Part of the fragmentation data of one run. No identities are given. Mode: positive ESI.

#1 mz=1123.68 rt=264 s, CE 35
1105.66 | 24
1095.65 | 3
1066.73 | 4
1065.62 | 100
1037.64 | 4
994.58 | 7
863.41 | 2

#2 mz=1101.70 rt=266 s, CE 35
1083.54 | 30
1043.43 | 18
970.49 | 6
892.48 | 7
665.23 | 100
647.31 | 31
632.46 | 6
607.35 | 9
486.23 | 8
485.22 | 16

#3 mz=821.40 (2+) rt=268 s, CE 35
1246.59 | 35
1226.52 | 41
1169.52 | 35
1133.58 | 24
812.70 | 100
804.58 | 55
799.22 | 21
739.01 | 40
682.53 | 66
668.43 | 50

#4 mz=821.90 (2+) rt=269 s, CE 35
1246.60 | 43
1226.57 | 38
1169.54 | 36
813.57 | 30
812.76 | 100
804.12 | 46
739.14 | 37
682.58 | 68
677.15 | 34
668.58 | 51

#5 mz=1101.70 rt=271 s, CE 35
1083.72 | 31
1043.47 | 16
892.33 | 6
891.40 | 5
665.37 | 100
647.32 | 25
632.38 | 6
607.22 | 12
486.22 | 7
485.33 | 21

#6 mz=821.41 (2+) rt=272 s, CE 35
1246.61 | 33
1226.65 | 36
1169.53 | 33
1133.60 | 30
813.39 | 34
812.70 | 100
804.22 | 49
739.04 | 50
682.41 | 80
668.55 | 63

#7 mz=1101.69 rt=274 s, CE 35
1083.68 | 36
1043.39 | 15
970.47 | 5
665.28 | 100
647.36 | 30
632.19 | 4
607.29 | 9
486.41 | 6
485.38 | 17
339.20 | 5

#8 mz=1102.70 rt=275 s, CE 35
1084.67 | 56
1044.37 | 48
892.52 | 13
666.39 | 100
665.32 | 78
648.43 | 39
647.24 | 27
608.44 | 19
486.34 | 27
485.31 | 32

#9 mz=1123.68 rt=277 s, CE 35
1105.65 | 24
1095.65 | 4
1066.62 | 3
1065.63 | 100
1037.68 | 4
994.63 | 7
863.43 | 3

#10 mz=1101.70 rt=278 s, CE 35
1083.66 | 33
1043.55 | 12
970.53 | 8
892.48 | 8
745.33 | 7
665.26 | 100
647.39 | 26
607.40 | 8
486.32 | 10
485.31 | 14

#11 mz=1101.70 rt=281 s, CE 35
1083.58 | 27
1043.52 | 15
970.55 | 6
892.39 | 7
891.49 | 5
665.31 | 100
647.16 | 26
607.39 | 9
486.31 | 7
485.31 | 20

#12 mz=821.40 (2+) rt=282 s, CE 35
1246.51 | 58
1226.53 | 58
1169.51 | 60
1133.56 | 34
813.16 | 87
812.38 | 39
804.29 | 91
739.04 | 67
682.42 | 100
668.52 | 65

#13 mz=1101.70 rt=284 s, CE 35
1083.59 | 25
1043.38 | 20
970.49 | 8
891.44 | 6
665.26 | 100
647.33 | 25
607.36 | 12
486.22 | 8
485.26 | 20
339.25 | 9

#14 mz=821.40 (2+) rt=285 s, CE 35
1246.57 | 47
1226.47 | 70
1169.52 | 44
1133.59 | 51
812.71 | 100
804.20 | 51
799.16 | 34
739.00 | 73
682.31 | 68
668.57 | 70

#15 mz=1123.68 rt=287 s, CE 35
1105.69 | 23
1095.65 | 4
1066.70 | 4
1065.61 | 100
1037.65 | 4
994.57 | 8
863.43 | 3

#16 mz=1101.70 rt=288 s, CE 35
1083.59 | 32
1043.41 | 19
892.36 | 5
745.20 | 5
665.35 | 100
647.30 | 28
607.28 | 9
486.26 | 5
485.27 | 10
372.29 | 4

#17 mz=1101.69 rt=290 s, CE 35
1083.58 | 22
1043.45 | 20
988.31 | 6
892.44 | 7
891.45 | 5
665.36 | 100
647.25 | 30
607.38 | 13
486.27 | 7
485.20 | 13

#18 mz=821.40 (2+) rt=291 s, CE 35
1246.55 | 27
1226.56 | 39
1169.50 | 45
813.45 | 31
812.75 | 100
804.05 | 50
799.23 | 26
739.05 | 32
682.55 | 76
668.54 | 46

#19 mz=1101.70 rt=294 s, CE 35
1083.72 | 27
1043.52 | 23
970.43 | 6
892.47 | 7
891.45 | 5
665.29 | 100
647.26 | 30
607.34 | 8
486.22 | 9
485.31 | 21

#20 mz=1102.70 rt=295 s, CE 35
1084.67 | 50
1044.53 | 21
892.59 | 23
666.30 | 100
665.25 | 62
648.37 | 26
647.37 | 19
504.31 | 13
486.23 | 15
485.35 | 19

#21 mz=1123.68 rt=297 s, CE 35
1105.66 | 25
1095.71 | 4
1066.69 | 3
1065.62 | 100
1037.64 | 4
994.58 | 7
863.46 | 2

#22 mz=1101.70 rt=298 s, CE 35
1083.62 | 24
1043.43 | 14
892.36 | 5
891.31 | 4
665.24 | 100
647.32 | 23
607.25 | 8
486.36 | 7
485.39 | 15
339.20 | 6

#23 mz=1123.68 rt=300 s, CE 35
1105.65 | 25
1095.68 | 3
1066.67 | 3
1065.62 | 100
1037.66 | 3
994.57 | 7
863.47 | 3

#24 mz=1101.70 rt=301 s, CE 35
1083.56 | 25
1043.54 | 25
891.22 | 8
665.39 | 100
664.78 | 9
647.50 | 31
646.80 | 7
607.18 | 7
485.38 | 12
339.25 | 9

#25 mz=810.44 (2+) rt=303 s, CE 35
1221.56 | 8
1165.58 | 6
1164.51 | 21
1065.48 | 10
793.54 | 6
787.92 | 14
736.51 | 100
722.57 | 14
679.99 | 58
666.04 | 15

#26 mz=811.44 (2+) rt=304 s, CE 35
1165.57 | 15
1164.52 | 13
793.52 | 13
788.55 | 22
737.50 | 28
736.70 | 100
723.08 | 12
681.00 | 12
680.18 | 50
666.15 | 15

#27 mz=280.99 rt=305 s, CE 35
257.57 | 6
256.85 | 2
252.90 | 3
239.82 | 100
237.01 | 2
235.10 | 3

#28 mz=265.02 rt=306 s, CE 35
241.75 | 18
223.93 | 100

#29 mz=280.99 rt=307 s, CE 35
263.16 | 5
257.54 | 7
252.99 | 3
245.06 | 2
239.89 | 100
236.97 | 3
235.15 | 3

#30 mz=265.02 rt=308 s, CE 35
241.77 | 19
223.93 | 100

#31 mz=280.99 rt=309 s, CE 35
263.21 | 7
257.79 | 6
253.05 | 5
245.11 | 2
239.82 | 100
237.08 | 5
235.07 | 8
225.27 | 3

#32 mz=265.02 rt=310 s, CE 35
241.80 | 21
223.90 | 100

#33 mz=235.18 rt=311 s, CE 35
86.10 | 100

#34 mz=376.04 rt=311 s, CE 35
307.96 | 100

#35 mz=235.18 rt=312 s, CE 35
86.09 | 100

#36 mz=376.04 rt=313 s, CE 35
307.97 | 100

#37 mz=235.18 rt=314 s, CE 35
86.08 | 100

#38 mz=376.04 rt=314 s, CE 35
308.00 | 100

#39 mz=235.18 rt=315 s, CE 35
86.09 | 100

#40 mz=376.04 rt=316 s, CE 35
307.94 | 100

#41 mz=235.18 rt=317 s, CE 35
86.08 | 100

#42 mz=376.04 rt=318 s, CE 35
307.98 | 100

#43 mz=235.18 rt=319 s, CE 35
86.09 | 100

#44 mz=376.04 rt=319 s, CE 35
307.96 | 100

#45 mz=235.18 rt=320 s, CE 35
86.09 | 100

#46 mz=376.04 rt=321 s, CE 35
308.01 | 100

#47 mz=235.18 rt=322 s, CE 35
86.11 | 100

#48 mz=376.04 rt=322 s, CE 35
307.97 | 100

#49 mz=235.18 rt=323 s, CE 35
86.08 | 100

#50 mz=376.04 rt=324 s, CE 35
307.94 | 100

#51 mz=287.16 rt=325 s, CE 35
269.18 | 5
259.09 | 4
242.97 | 11
230.97 | 3
225.10 | 3
218.96 | 2
212.86 | 100
203.20 | 2
187.15 | 4
177.20 | 3

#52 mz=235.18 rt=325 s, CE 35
86.09 | 100

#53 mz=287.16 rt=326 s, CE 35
269.24 | 2
242.97 | 3
231.15 | 3
225.19 | 3
219.10 | 3
212.94 | 100
177.28 | 4

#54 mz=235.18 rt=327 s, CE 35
86.08 | 100

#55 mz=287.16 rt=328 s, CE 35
269.25 | 8
242.97 | 3
240.76 | 4
212.88 | 100
203.14 | 2
177.02 | 2
163.27 | 2
86.89 | 4

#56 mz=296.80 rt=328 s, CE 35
212.85 | 100

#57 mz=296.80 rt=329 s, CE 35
212.97 | 100

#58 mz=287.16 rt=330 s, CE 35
269.32 | 8
243.02 | 7
231.00 | 4
212.85 | 100
208.38 | 3
87.10 | 2

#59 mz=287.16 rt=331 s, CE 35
270.31 | 2
269.32 | 6
242.67 | 4
213.98 | 2
212.89 | 100
163.09 | 3
114.98 | 2

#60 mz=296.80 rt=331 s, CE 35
212.85 | 100

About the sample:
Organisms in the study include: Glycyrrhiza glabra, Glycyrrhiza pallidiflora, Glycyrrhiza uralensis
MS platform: LTQ-FT (Thermo Fisher Scientific)
Sample: tissue: leaf; organism: Glycyrrhiza uralensis; isolate: KDRI2022_SE34_GU0001
Dataset: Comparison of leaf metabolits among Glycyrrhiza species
